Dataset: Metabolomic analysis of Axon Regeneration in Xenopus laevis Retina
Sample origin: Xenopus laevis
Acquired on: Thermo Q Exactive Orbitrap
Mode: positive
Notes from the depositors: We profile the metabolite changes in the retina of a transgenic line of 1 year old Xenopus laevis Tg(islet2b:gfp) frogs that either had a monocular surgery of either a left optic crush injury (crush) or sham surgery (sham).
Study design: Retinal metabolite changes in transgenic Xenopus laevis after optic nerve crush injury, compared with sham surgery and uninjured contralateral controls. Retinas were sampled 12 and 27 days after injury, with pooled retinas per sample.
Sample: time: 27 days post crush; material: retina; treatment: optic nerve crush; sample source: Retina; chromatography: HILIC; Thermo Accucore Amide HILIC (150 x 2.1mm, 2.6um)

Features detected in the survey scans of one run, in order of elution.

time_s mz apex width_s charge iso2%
52 468.3878 8.7e5 4 1 -
52 445.3119 8.7e5 4 1 -
52 556.4400 8.6e5 4 1 -
52 342.1006 8.5e5 4 1 -
52 401.2859 8.4e5 4 - -
52 531.3849 8.3e5 4 - -
52 503.3535 8.3e5 5 1 -
52 570.4556 7.9e5 4 1 -
52 301.2151 7.8e5 4 - -
52 581.3639 7.8e5 5 1 -
52 440.3565 7.5e5 5 - -
52 586.4503 7.1e5 5 - -
52 517.3693 6.9e5 5 1 -
52 410.3461 6.8e5 5 - -
52 625.3898 6.7e5 5 1 -
52 528.4087 6.7e5 5 1 -
52 424.3616 6.6e5 5 - -
52 600.4661 6.6e5 5 - -
52 123.0789 6.3e5 4 - -
52 434.3109 6.2e5 5 - -
52 575.4108 6.2e5 5 - -
52 564.3570 6.1e5 5 - -
52 572.4348 6.0e5 5 - -
52 526.3569 5.9e5 5 - -
52 540.3723 5.8e5 5 - -
52 614.4816 5.7e5 5 1 -
52 489.3379 5.1e5 5 1 -
52 81.0451 5.1e5 4 - -
52 591.4055 4.9e5 5 - -
52 561.3953 4.9e5 5 1 -
52 461.3469 4.8e5 5 - -
52 669.4159 4.8e5 5 - -
52 396.3306 4.6e5 5 - -
52 533.3641 4.5e5 5 - -
52 659.5812 4.5e5 5 1 -
52 547.3795 4.4e5 5 1 -
52 308.0267 4.4e5 6 - -
52 644.4924 4.2e5 5 - -
52 659.3505 4.1e5 5 - -
52 658.5075 4.0e5 5 - -
52 421.2310 3.9e5 5 - -
52 547.3587 3.9e5 5 - -
52 619.4371 3.8e5 5 - -
52 489.3171 3.7e5 5 - -
52 698.5330 3.7e5 5 - -
52 479.3574 3.6e5 5 - -
52 516.2933 3.4e5 5 - -
52 501.3741 3.3e5 5 - -
52 503.3328 3.2e5 5 - -
52 527.3098 3.1e5 5 - -
52 327.0722 3.1e5 6 - -
52 533.3434 3.1e5 5 - -
52 608.3830 3.0e5 5 - -
52 563.3536 2.9e5 5 - -
52 519.3273 2.9e5 5 - -
52 357.2595 2.8e5 5 - -
52 475.3017 2.8e5 5 - -
52 221.0736 2.8e5 6 - -
52 713.4423 2.8e5 5 - -
52 603.3206 2.8e5 5 - -
52 591.3849 2.8e5 5 - -
52 518.3093 2.8e5 6 - -
52 605.4210 2.8e5 6 - -
52 577.3902 2.7e5 5 - -
52 634.4504 2.6e5 6 - -
52 496.4188 2.4e5 5 - -
52 867.5227 2.3e5 6 - -
52 81.9882 2.3e5 5 - -
52 661.3476 2.3e5 8 - -
52 452.3930 2.2e5 5 - -
52 505.3116 2.2e5 5 - -
52 461.2854 2.2e5 6 - -
52 577.3696 2.2e5 5 - -
52 459.3067 2.2e5 5 - -
52 431.2755 2.1e5 5 - -
52 121.0161 2.0e5 5 - -
52 415.2099 2.0e5 5 - -
61 86.0967 1.2e6 4 - -
63 88.1124 2.2e6 4 - -
63 74.0969 2.2e6 4 1 -
63 83.0607 2.2e6 4 - -
63 79.9901 2.2e6 4 - -
63 113.1073 2.0e6 4 1 -
63 167.1537 1.9e6 4 1 -
63 146.1171 1.5e6 4 1 -
63 457.2753 1.5e6 4 1 4
63 279.0922 1.3e6 4 1 -
63 282.3144 1.1e6 4 1 16
63 300.3249 1.0e6 4 1 -
63 263.0879 1.0e6 4 1 -
63 453.1656 9.7e5 4 1 -
63 353.1439 9.2e5 4 1 -
63 393.2843 8.9e5 4 1 -
63 432.2364 8.0e5 4 1 -
63 452.3199 8.0e5 4 1 -
63 305.1558 7.8e5 4 1 -
63 398.2398 7.3e5 4 1 -
63 360.3610 7.3e5 4 1 -
63 487.3586 7.0e5 4 1 9
63 459.3274 6.5e5 4 1 -
